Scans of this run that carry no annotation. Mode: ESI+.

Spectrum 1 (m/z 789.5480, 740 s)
161.0952 (1), 187.0751 (1), 189.0914 (3), 207.1018 (5), 217.0853 (2), 233.0823 (2), 235.0963 (4), 236.0994 (1), 251.0912 (2), 261.0740 (3), 279.0876 (27), 280.0901 (4), 297.0985 (8), 298.0978 (1), 317.1724 (1), 353.1608 (2), 505.2779 (4), 506.2801 (1), 562.3356 (1), 565.2917 (2), 566.3007 (1), 617.4005 (8), 618.4064 (2), 619.4105 (1), 673.4590 (2), 674.4635 (2), 675.4612 (1), 677.4211 (8), 678.4243 (4), 679.4366 (1), 729.5267 (11), 730.5287 (5), 731.5347 (2), 786.5836 (9), 787.5883 (6), 789.5486 (100)

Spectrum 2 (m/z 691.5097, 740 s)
167.0690 (1), 169.0477 (1), 449.2579 (3), 465.2466 (5), 466.2579 (1), 467.2644 (7), 468.2736 (3), 505.3209 (1), 523.3238 (1), 577.3745 (6), 578.3692 (4), 579.3854 (18), 580.3870 (8), 581.3923 (5), 635.4247 (2), 636.4604 (2), 688.5211 (1), 688.5974 (2), 689.4941 (25), 689.6174 (3), 689.9740 (2), 691.5106 (100)

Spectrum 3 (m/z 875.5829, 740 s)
129.0719 (5), 139.0771 (4), 171.1083 (5), 221.0792 (10), 241.0837 (6), 245.0775 (13), 259.0967 (18), 277.1095 (14), 279.1235 (5), 287.0914 (16), 288.1025 (4), 290.1823 (5), 295.1147 (5), 305.1001 (26), 323.1131 (69), 324.1115 (17), 325.1163 (5), 333.1562 (6), 344.1464 (4), 374.1654 (5), 379.1768 (8), 380.1867 (4), 394.2237 (4), 436.2794 (5), 591.3095 (7), 699.4689 (4), 703.4386 (12), 704.4408 (5), 760.5030 (5), 815.5592 (12), 816.5695 (10), 817.5913 (5), 871.6052 (6), 872.6198 (11), 873.6263 (10), 875.5834 (100)

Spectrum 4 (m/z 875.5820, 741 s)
47.0485 (5), 184.0800 (6), 213.0969 (10), 221.0841 (9), 231.1009 (9), 241.0845 (7), 245.0812 (24), 259.0956 (18), 277.1091 (16), 287.0936 (32), 288.0920 (12), 305.1036 (22), 306.1128 (20), 307.1218 (10), 316.1560 (5), 323.1141 (72), 324.1177 (17), 325.1227 (6), 332.1414 (5), 362.1652 (8), 365.1219 (6), 374.1585 (6), 435.2405 (11), 460.9669 (6), 487.8997 (6), 532.3010 (5), 703.4382 (12), 763.4628 (6), 812.5844 (6), 815.5556 (10), 816.5776 (9), 871.6105 (6), 871.7141 (8), 872.6300 (17), 873.6214 (7), 875.5857 (100)

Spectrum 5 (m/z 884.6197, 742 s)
122.0959 (2), 216.1005 (2), 222.1372 (2), 254.1519 (2), 256.1719 (2), 282.1525 (3), 300.1600 (2), 301.1606 (2), 302.1718 (4), 303.1744 (3), 312.1574 (2), 318.1752 (2), 328.1558 (8), 329.1606 (2), 330.1706 (2), 346.1668 (3), 347.1661 (2), 356.1498 (3), 364.1858 (2), 374.1602 (14), 375.1648 (4), 392.1685 (2), 584.3893 (2), 600.3536 (2), 635.4707 (2), 712.4734 (4), 713.4869 (4), 772.4920 (5), 773.4990 (8), 824.5984 (12), 825.6047 (8), 826.6047 (5), 827.6396 (2), 880.6196 (2), 882.6212 (2), 884.6206 (100)

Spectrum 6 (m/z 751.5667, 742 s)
184.0790 (5), 359.2634 (7), 469.3046 (12), 471.3233 (5), 515.3742 (5), 709.3740 (25), 710.3879 (12), 711.3856 (9), 712.3757 (9), 748.5408 (6), 749.5338 (11), 751.5695 (100)

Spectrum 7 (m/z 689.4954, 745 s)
140.0785 (3), 153.1563 (3), 318.2560 (3), 336.1132 (2), 353.1214 (7), 403.2445 (4), 409.1767 (2), 410.1808 (4), 447.2415 (3), 459.3276 (4), 460.3144 (2), 465.2506 (23), 466.2454 (4), 467.2595 (5), 521.3023 (2), 577.3721 (53), 578.3752 (21), 579.3851 (18), 580.3991 (5), 615.4225 (2), 685.4446 (3), 686.4489 (3), 686.6235 (3), 687.4972 (3), 687.5288 (2), 689.4985 (100)

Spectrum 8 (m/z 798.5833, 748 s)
184.0709 (7), 279.0913 (5), 574.3325 (11), 686.4680 (14), 687.4610 (11), 687.5312 (3), 688.4853 (6), 713.9184 (4), 795.5002 (4), 795.5805 (5), 796.5944 (9), 798.5901 (100)

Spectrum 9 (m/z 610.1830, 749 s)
147.0672 (18), 149.0453 (28), 150.0460 (8), 167.0551 (17), 207.0330 (6), 221.0851 (30), 222.0841 (14), 223.0770 (10), 225.0447 (8), 239.0959 (40), 240.0993 (6), 266.9985 (39), 268.0028 (13), 268.9964 (14), 281.0511 (21), 282.0528 (8), 283.0489 (7), 285.0123 (51), 286.0107 (19), 287.0057 (8), 299.0639 (43), 300.0662 (10), 326.9680 (13), 344.9798 (13), 355.0718 (100), 356.0734 (32), 357.0728 (17), 373.0844 (6), 400.9853 (14), 401.9938 (9), 415.0346 (18), 418.9945 (14), 419.9978 (9), 489.0657 (7), 577.1261 (6), 610.1849 (62)

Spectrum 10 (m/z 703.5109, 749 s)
351.2345 (6), 367.1330 (4), 461.2512 (4), 479.2582 (7), 480.2575 (6), 520.3747 (4), 591.3889 (16), 592.3901 (12), 637.4769 (5), 638.4864 (4), 694.7914 (6), 701.4860 (7), 701.5637 (10), 703.5126 (100)

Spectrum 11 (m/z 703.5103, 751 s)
163.1569 (1), 205.0836 (1), 261.1831 (1), 349.1334 (1), 367.1369 (1), 435.1889 (1), 456.4607 (1), 461.2465 (2), 462.2607 (2), 463.2571 (1), 479.2622 (13), 480.2626 (3), 481.2789 (1), 505.2051 (1), 517.2943 (1), 533.3942 (1), 535.3221 (1), 561.4482 (1), 591.3881 (34), 592.3177 (1), 592.3897 (11), 593.3356 (1), 593.3987 (2), 637.4854 (1), 647.4417 (1), 654.0449 (1), 700.5621 (1), 701.4569 (1), 701.5684 (2), 703.5134 (100)

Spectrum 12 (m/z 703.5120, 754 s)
335.2212 (1), 349.1284 (1), 367.1388 (2), 391.2848 (1), 405.1921 (1), 423.2039 (1), 461.2516 (3), 462.2597 (2), 479.2648 (11), 480.2654 (4), 481.2742 (1), 517.3159 (1), 535.3289 (1), 591.3892 (41), 592.3909 (12), 593.3958 (4), 647.4571 (1), 648.4631 (1), 701.5290 (1), 703.5153 (100)

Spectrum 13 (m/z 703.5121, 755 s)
322.1576 (1), 349.1236 (1), 367.1351 (1), 368.1468 (1), 461.2485 (2), 462.2560 (1), 479.2619 (8), 480.2619 (1), 481.2609 (1), 535.3232 (1), 536.3233 (1), 591.3862 (21), 592.3900 (7), 593.3919 (2), 647.4464 (1), 701.5378 (1), 703.5123 (100)

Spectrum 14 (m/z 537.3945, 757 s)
149.1120 (5), 181.2120 (5), 252.2887 (5), 304.2888 (9), 305.2985 (4), 316.2808 (4), 319.3105 (9), 331.3118 (7), 343.3120 (4), 345.3189 (7), 359.3508 (4), 378.4234 (6), 437.9307 (6), 470.7274 (5), 534.4144 (8), 537.3950 (100)

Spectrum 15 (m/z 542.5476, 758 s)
163.1209 (9), 304.2906 (6), 305.2958 (6), 319.3052 (8), 331.3059 (11), 345.3247 (7), 346.3253 (9), 425.8126 (9), 539.3926 (32), 540.3917 (20), 542.5465 (100)

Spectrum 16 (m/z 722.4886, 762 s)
342.1795 (5), 439.2050 (22), 440.2109 (11), 495.2643 (55), 496.2663 (19), 551.3271 (58), 552.3262 (13), 607.3901 (18), 608.3908 (7), 609.3937 (7), 663.4537 (100), 664.4576 (44), 665.4628 (10), 666.4542 (6), 685.4363 (48), 686.4440 (10)

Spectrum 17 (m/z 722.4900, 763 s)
266.1508 (2), 307.1104 (1), 363.1683 (1), 383.1356 (2), 384.1428 (2), 439.2018 (19), 440.2101 (11), 495.2670 (56), 495.3393 (2), 496.2697 (22), 497.2741 (3), 551.3313 (24), 552.3289 (11), 553.3323 (2), 554.3453 (1), 607.3919 (13), 608.3970 (4), 609.3974 (2), 663.3052 (1), 663.3632 (1), 663.4548 (89), 664.4593 (29), 664.5958 (1), 665.4572 (9), 666.4678 (1), 685.4371 (100), 685.8416 (1), 686.4374 (19), 687.4379 (2), 689.9929 (1), 719.5863 (1)

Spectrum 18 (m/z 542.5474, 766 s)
121.0795 (9), 290.2671 (7), 304.2899 (4), 305.3100 (4), 319.3118 (7), 331.3115 (4), 332.3233 (11), 345.3272 (10), 373.3509 (5), 414.0812 (5), 419.7989 (6), 498.4985 (4), 539.4050 (9), 539.4839 (5), 540.2372 (4), 540.3668 (4), 542.5488 (100)

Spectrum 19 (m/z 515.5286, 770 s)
133.0360 (3), 143.0189 (4), 151.9725 (5), 290.2743 (6), 291.2799 (4), 301.2188 (4), 305.2966 (9), 319.3103 (5), 320.3228 (3), 329.2221 (3), 333.3322 (5), 498.4918 (3), 513.2834 (4), 513.4084 (4), 515.5310 (100)

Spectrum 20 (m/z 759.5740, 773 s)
756.4951 (5), 757.5300 (11), 759.5784 (100)

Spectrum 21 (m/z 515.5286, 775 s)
277.2586 (4), 290.2677 (5), 291.2908 (5), 304.2903 (9), 305.2927 (8), 319.3086 (15), 329.2100 (4), 513.3350 (6), 513.4122 (4), 515.5282 (100)

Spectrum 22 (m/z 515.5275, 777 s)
290.2742 (6), 304.2853 (7), 305.2991 (6), 318.3008 (3), 319.3129 (6), 320.3191 (3), 345.1865 (4), 513.4097 (3), 515.5310 (100)

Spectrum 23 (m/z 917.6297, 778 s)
83.9606 (6), 167.0900 (6), 259.0910 (5), 261.1119 (7), 287.0860 (6), 305.1051 (7), 305.1701 (6), 311.1201 (4), 333.0959 (7), 333.1719 (4), 351.1154 (12), 352.1073 (7), 407.1673 (6), 633.3538 (5), 805.5060 (7), 806.5426 (4), 857.6113 (9), 858.6117 (10), 859.6369 (6), 913.7266 (5), 914.6755 (10), 914.7853 (4), 915.6776 (8), 917.6379 (100)

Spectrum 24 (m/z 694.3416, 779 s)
311.2868 (5), 576.3789 (5), 637.2902 (10), 639.2844 (5), 652.2002 (6), 653.3195 (100), 654.3254 (46), 655.3168 (46), 656.3239 (17), 692.4593 (8)

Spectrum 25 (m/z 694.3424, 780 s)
323.1584 (3), 431.1191 (2), 452.2323 (3), 597.2398 (4), 598.2508 (2), 637.2865 (22), 638.2861 (4), 639.2906 (6), 653.3146 (100), 654.3176 (47), 655.3156 (51), 655.4124 (2), 656.3158 (29), 690.4094 (3), 691.4537 (3), 692.4483 (2), 692.5939 (2)

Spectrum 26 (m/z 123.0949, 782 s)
103.9539 (13), 106.0674 (29), 107.0732 (100), 108.0734 (16), 121.0892 (45), 123.0926 (32)

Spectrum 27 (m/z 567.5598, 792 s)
147.1207 (10), 217.1729 (8), 282.2801 (37), 283.2818 (9), 299.3048 (13), 310.3123 (37), 345.3355 (6), 511.4963 (6), 565.5647 (24), 567.5642 (100)

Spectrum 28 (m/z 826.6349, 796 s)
607.3421 (61), 623.4777 (27), 719.4729 (100), 823.4876 (31), 823.5374 (40), 824.5324 (47), 826.6245 (39)

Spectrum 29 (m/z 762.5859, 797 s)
135.1189 (8), 177.1447 (8), 184.0757 (13), 262.1451 (10), 306.1341 (14), 316.1201 (11), 324.1461 (6), 334.1274 (5), 352.1315 (10), 382.2173 (9), 418.2648 (6), 426.2039 (5), 427.2141 (5), 494.3596 (12), 520.3204 (6), 530.3804 (6), 538.3413 (16), 539.3523 (6), 650.4666 (23), 651.4711 (14), 652.4904 (6), 758.5605 (5), 762.5867 (100)

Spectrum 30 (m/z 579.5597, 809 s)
331.3188 (13), 355.3093 (10), 357.3219 (5), 577.4980 (5), 579.5601 (100)

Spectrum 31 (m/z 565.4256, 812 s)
282.2787 (12), 310.3178 (6), 331.3127 (7), 563.3632 (6), 563.4080 (12), 563.5145 (7), 565.4300 (100)

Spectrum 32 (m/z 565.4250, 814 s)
282.2811 (7), 310.3211 (8), 399.2399 (5), 563.3652 (4), 565.4291 (100)

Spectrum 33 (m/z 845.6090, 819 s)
189.0904 (3), 205.0874 (6), 207.1018 (8), 208.1048 (2), 217.0882 (2), 233.0757 (2), 234.7463 (2), 235.0975 (5), 251.0933 (5), 261.0777 (5), 279.0887 (17), 280.0875 (5), 297.0990 (14), 298.1042 (3), 431.2113 (3), 449.2261 (3), 561.3379 (5), 563.3409 (2), 621.3621 (2), 624.3563 (2), 673.4644 (8), 674.4603 (5), 675.4699 (2), 730.5208 (3), 733.4817 (14), 734.4958 (6), 735.5025 (2), 785.5925 (10), 786.5916 (5), 787.5972 (4), 788.5879 (2), 841.6215 (2), 842.5273 (2), 842.6515 (14), 843.6552 (10), 845.6116 (100)

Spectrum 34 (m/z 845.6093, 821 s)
189.0904 (2), 205.0932 (2), 207.1038 (6), 217.0874 (2), 235.0965 (9), 236.0986 (3), 251.0941 (3), 261.0753 (3), 262.0834 (1), 279.0883 (28), 280.0891 (6), 297.0983 (13), 298.1055 (2), 305.1780 (2), 449.2118 (2), 561.3532 (6), 562.3461 (3), 618.4003 (2), 621.3618 (3), 622.3830 (2), 673.4692 (13), 674.4753 (6), 675.4916 (1), 730.5298 (4), 733.4844 (9), 734.5029 (3), 735.5062 (3), 736.5071 (2), 785.5926 (14), 786.6021 (7), 787.6008 (2), 787.6510 (2), 817.0436 (2), 842.6504 (9), 843.6481 (8), 845.6141 (100)

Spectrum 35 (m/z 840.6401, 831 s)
205.0851 (32), 207.1011 (17), 217.0945 (15), 233.0810 (16), 251.0877 (17), 261.0663 (29), 279.0872 (100), 280.0949 (29), 297.0979 (45), 298.1014 (18), 417.3010 (16), 561.3418 (22), 651.4705 (19), 673.4545 (44), 785.5839 (26), 837.5206 (17), 838.5469 (16), 838.6269 (16), 840.6445 (24)

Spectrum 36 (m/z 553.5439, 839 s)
189.0982 (8), 288.1683 (7), 329.3078 (6), 371.3322 (9), 550.6290 (12), 551.3535 (5), 551.6395 (5), 553.5476 (100)

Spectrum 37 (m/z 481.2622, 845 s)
479.2422 (19), 481.2555 (100)

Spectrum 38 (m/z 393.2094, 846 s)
391.1474 (4), 391.1912 (16), 393.2093 (100)

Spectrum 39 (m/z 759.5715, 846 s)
193.1297 (6), 325.2007 (4), 405.1884 (5), 423.1902 (5), 535.3110 (14), 536.3427 (5), 647.4495 (14), 648.4523 (6), 755.5699 (5), 756.9966 (4), 757.5499 (7), 757.5984 (5), 759.5734 (100)

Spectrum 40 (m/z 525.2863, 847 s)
523.2253 (8), 523.2695 (44), 525.2832 (100)

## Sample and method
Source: Tunicata
MS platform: Bruker Maxis qTOF
Study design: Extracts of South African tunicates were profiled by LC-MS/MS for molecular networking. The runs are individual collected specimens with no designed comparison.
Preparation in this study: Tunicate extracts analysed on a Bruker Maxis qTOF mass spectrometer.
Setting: South Africa marine collection
Material: tunicate extract
Method: Bruker Maxis qTOF
Title: South African Tunicate Collection
